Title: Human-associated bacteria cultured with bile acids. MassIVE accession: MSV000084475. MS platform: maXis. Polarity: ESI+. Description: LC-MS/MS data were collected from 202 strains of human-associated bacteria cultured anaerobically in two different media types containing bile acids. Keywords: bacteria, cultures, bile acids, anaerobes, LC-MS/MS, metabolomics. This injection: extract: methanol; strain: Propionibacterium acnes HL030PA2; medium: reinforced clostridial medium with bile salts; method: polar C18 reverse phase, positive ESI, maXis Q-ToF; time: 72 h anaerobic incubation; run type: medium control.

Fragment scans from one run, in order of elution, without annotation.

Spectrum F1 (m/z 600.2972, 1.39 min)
{"mz_values": [600.298,240.135,339.207,129.101,321.190,245.077,244.131,262.101,352.164,222.125,436.227,170.105,242.184,294.175,197.094,409.241,365.158,331.132,341.168,261.098,477.252,253.132], "intensity_values": [100,68,45,41,40,25,24,22,22,20,20,20,19,17,17,16,16,16,16,15,15,14]}

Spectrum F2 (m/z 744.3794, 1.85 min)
{"mz_values": [690.347,744.383,215.141,726.361,476.218,446.209,179.122,458.211,216.141,708.345,672.338,129.101,273.172,582.329,691.338,639.363,673.329,664.051,381.056,459.206,511.185,171.080], "intensity_values": [100,61,49,46,39,36,32,29,28,25,22,21,17,17,17,17,17,16,16,16,16,15]}

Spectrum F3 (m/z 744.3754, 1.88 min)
{"mz_values": [690.347,660.329,744.369,446.206,458.207,661.333,215.139,691.357,188.070,672.340,430.210,726.384,207.113,448.218,192.105,129.101,742.368,416.237,600.017,476.208,381.190,477.229], "intensity_values": [100,66,55,44,33,25,24,24,22,21,19,18,17,17,17,15,15,15,13,13,13,13]}

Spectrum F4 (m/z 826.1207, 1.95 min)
{"mz_values": [622.028,188.071,205.097,623.033,189.074], "intensity_values": [100,42,16,15,5]}

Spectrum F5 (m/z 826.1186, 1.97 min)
{"mz_values": [622.028,188.071,205.099,623.034,146.061], "intensity_values": [100,42,18,16,5]}

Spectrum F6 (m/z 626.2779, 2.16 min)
{"mz_values": [623.034,624.032,541.014,155.082,622.031,559.024,393.973,540.007,622.959,244.129,86.099,251.153,416.980,156.076,476.983,448.215,289.946,173.091,423.184,464.207,392.973,512.093], "intensity_values": [100,41,20,9,8,8,7,7,7,7,6,6,6,6,6,5,5,5,4,4,4,4]}

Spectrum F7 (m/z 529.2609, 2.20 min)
{"mz_values": [187.109,244.129,226.119,187.074,331.160,198.123,159.076,244.090,155.083,171.077,110.074,299.186,314.131,173.091,268.082,185.095,85.027,184.104,188.116,243.121,271.169,127.081], "intensity_values": [100,59,40,37,34,32,32,30,25,25,21,20,20,19,19,19,18,16,16,15,15,15]}

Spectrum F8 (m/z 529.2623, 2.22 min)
{"mz_values": [187.107,155.081,244.127,127.088,110.071,129.105,187.072,226.121,331.159,84.081,86.098,355.120,171.080,87.056,159.077,141.065,198.123,251.151,362.249,195.116,343.236,245.165], "intensity_values": [100,49,40,38,31,29,25,24,21,20,16,13,12,11,11,10,10,10,10,10,10,10]}

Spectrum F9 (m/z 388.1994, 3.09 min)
{"mz_values": [368.671,171.150,369.170,320.144,297.145,361.663,311.141,120.080,359.665,166.086,362.160,172.152,177.100,197.125,345.671,199.145,369.685,385.166,361.176,199.109,265.132,341.194], "intensity_values": [100,74,48,33,25,24,22,21,19,18,15,15,14,14,13,12,12,11,10,9,9,9]}

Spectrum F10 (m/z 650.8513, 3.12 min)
{"mz_values": [230.114,201.124,300.192,594.324,337.224,609.338,231.116,365.222,173.130,338.229,244.129,213.086,120.081,183.148,202.127,136.076,581.346,86.096,399.208,301.196,245.130,595.328], "intensity_values": [100,26,26,19,17,14,14,13,10,8,7,7,6,6,5,5,4,4,4,4,3,3]}

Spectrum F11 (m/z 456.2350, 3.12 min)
{"mz_values": [136.076,235.144,137.078,236.147,383.237,116.072,439.189,217.133,245.130,119.051,247.142,219.136,229.155,86.096,269.134,155.083,264.140,405.201,288.177,120.082,237.157,325.168], "intensity_values": [100,26,11,9,9,8,7,7,6,4,4,4,4,4,3,3,3,3,3,3,3,3]}

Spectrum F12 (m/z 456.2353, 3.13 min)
{"mz_values": [136.076,235.146,229.155,236.150,137.079,405.211,217.133,211.145,237.144,439.197,183.151,325.172,263.144,440.197,249.086], "intensity_values": [100,34,10,9,9,8,6,5,5,5,4,4,3,3,3]}

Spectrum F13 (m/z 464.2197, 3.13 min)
{"mz_values": [407.678,408.180,464.219,358.143,86.096,408.674,407.177,409.677,399.161,136.074,350.665,330.143,441.721,336.152,418.149,439.194,194.107,121.089,288.160,359.140,456.175,313.984], "intensity_values": [100,41,30,23,17,12,8,7,7,7,6,6,6,6,5,5,5,5,4,4,4,4]}

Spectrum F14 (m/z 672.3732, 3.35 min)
{"mz_values": [296.201,197.129,169.135,345.186,129.102,86.096,297.196,171.149,298.204,136.080,344.176,198.132,672.372,199.111,618.245,141.105,507.164,229.159,259.173,111.078,261.113,199.144], "intensity_values": [100,47,38,15,14,12,12,12,12,11,11,11,11,10,9,9,9,9,8,8,8,8]}

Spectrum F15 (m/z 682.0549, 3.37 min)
{"mz_values": [360.192,263.138,86.094,197.132,361.195,453.236,653.364,120.084,229.158,340.161,230.118,110.071,638.343,245.124,215.102,627.362,341.196,669.366,129.103,203.098,339.200,173.091], "intensity_values": [100,55,39,37,34,33,24,23,22,21,21,18,17,16,16,15,13,13,13,12,12,12]}

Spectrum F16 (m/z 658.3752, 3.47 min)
{"mz_values": [245.114,583.333,342.185,427.272,296.200,102.056,104.055,359.212,455.268,396.267,120.079,246.119,84.043,86.095,326.189,86.061,195.113,520.260,129.104,358.209,649.669,516.991], "intensity_values": [100,29,21,17,17,15,15,15,14,14,13,13,12,12,12,12,12,11,11,11,11,11]}

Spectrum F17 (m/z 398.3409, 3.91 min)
{"mz_values": [398.339,115.963,248.900,162.912,274.943,100.022,233.145,353.155,298.170,301.031,389.011,250.948,329.979,191.081,253.147,301.954,343.103,308.967,215.100,316.988,396.333,382.145], "intensity_values": [100,14,12,9,7,7,7,6,6,6,6,6,6,6,6,5,5,5,4,4,4,4]}

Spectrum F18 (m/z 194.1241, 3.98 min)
{"mz_values": [135.045,107.050,136.046,194.124,85.943,111.934,102.020,134.943,138.090,139.016,168.949,125.015,137.048], "intensity_values": [100,91,20,16,11,10,9,9,8,8,8,6,5]}

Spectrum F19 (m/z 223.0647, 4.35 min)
{"mz_values": [209.015,210.015,207.033,208.031,176.975,123.081,91.946,136.095,86.095,190.999,192.994,161.027,169.021,151.023,135.032,191.174], "intensity_values": [100,35,33,31,21,19,18,18,17,17,17,14,13,12,8,8]}

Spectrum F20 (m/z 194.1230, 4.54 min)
{"mz_values": [135.043,107.049,161.936,108.053,136.048,124.992,165.017,155.976,114.940,84.957,99.004,187.023,133.078,189.026,189.043,194.122,135.081,134.924,137.070], "intensity_values": [100,70,10,10,8,7,6,6,5,5,5,5,4,4,4,4,4,3,3]}

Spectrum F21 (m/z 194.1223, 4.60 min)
{"mz_values": [135.044,107.048,84.960,108.055,124.087,136.929,178.029,132.903,120.951,141.970,91.036,84.976,135.133,137.100], "intensity_values": [100,55,10,9,6,6,5,5,5,4,4,4,3,3]}

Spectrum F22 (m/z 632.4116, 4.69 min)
{"mz_values": [355.263,465.252,373.273,356.267,447.243,483.265,431.277,466.257,374.277,448.245,357.275,337.252], "intensity_values": [100,26,24,22,15,7,7,7,6,5,3,3]}

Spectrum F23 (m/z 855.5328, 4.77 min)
{"mz_values": [855.529,465.254,447.240,466.258,453.264,484.279,355.263,467.251,483.259,86.096,253.131,449.245,431.275,454.261,188.077,651.387,177.015,448.244,261.151,355.298,432.280,283.154], "intensity_values": [100,60,42,20,17,11,11,10,9,7,5,5,5,4,4,4,4,4,4,4,3,3]}

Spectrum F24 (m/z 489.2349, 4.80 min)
{"mz_values": [465.254,431.276,447.240,453.261,429.234,80.947,411.224,433.240,454.263,483.263,82.944,432.276,434.243,187.097,159.118,133.101,393.210,420.233,448.239,466.255,197.134,329.156], "intensity_values": [100,79,62,43,32,28,28,19,18,16,15,15,12,10,9,9,9,8,8,8,7,7]}

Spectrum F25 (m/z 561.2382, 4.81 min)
{"mz_values": [515.231,469.232,447.244,355.257,516.234,487.245,431.273,454.268,301.007,465.256,517.236,169.094,299.024,453.183,499.241,173.088,289.144,420.234,448.195,407.185,513.447,271.020], "intensity_values": [100,42,32,23,21,19,17,16,16,15,14,13,13,13,13,12,11,11,11,11,11,10]}

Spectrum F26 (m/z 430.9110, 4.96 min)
{"mz_values": [133.065,220.939,294.885,90.979,150.130,248.939,169.045,429.234,364.916,180.925,238.891,278.920,226.895,203.029,287.049,318.850,370.223,427.259,226.949,298.950], "intensity_values": [100,56,48,46,46,45,43,41,40,38,36,35,34,32,31,30,30,30,29,21]}

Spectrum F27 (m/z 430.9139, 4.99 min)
{"mz_values": [90.975,407.254,207.115,107.062,330.919,242.965,268.794,211.131,292.900,266.876,192.946,302.900,226.953,368.002,382.905,235.150,158.960,180.993,396.233,162.921], "intensity_values": [100,84,81,70,70,68,68,64,64,52,51,51,49,48,46,43,42,42,41,30]}

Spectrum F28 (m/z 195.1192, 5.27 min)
{"mz_values": [135.045,107.049,108.053,79.055,78.044,139.072,153.953,140.050,95.045,151.039,91.056], "intensity_values": [100,40,16,8,7,7,7,6,6,6,5]}

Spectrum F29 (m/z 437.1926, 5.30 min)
{"mz_values": [437.196,128.955,373.239,299.938,207.097,205.986,171.085,259.092,302.899,222.953,132.990,334.900,302.871,313.211,371.026,242.949,169.103], "intensity_values": [100,10,9,8,7,7,7,6,6,6,5,5,5,5,5,4,4]}

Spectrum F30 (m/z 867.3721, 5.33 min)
{"mz_values": [453.167,455.168,454.176,437.193,185.793,776.972,135.005,333.908,557.353,440.443,466.818,517.939,226.950,306.886,532.799,200.960,584.079,401.139,282.149,841.955,857.608,341.139], "intensity_values": [100,23,21,12,6,6,5,5,5,5,5,5,4,4,4,4,4,4,4,4,4,4]}
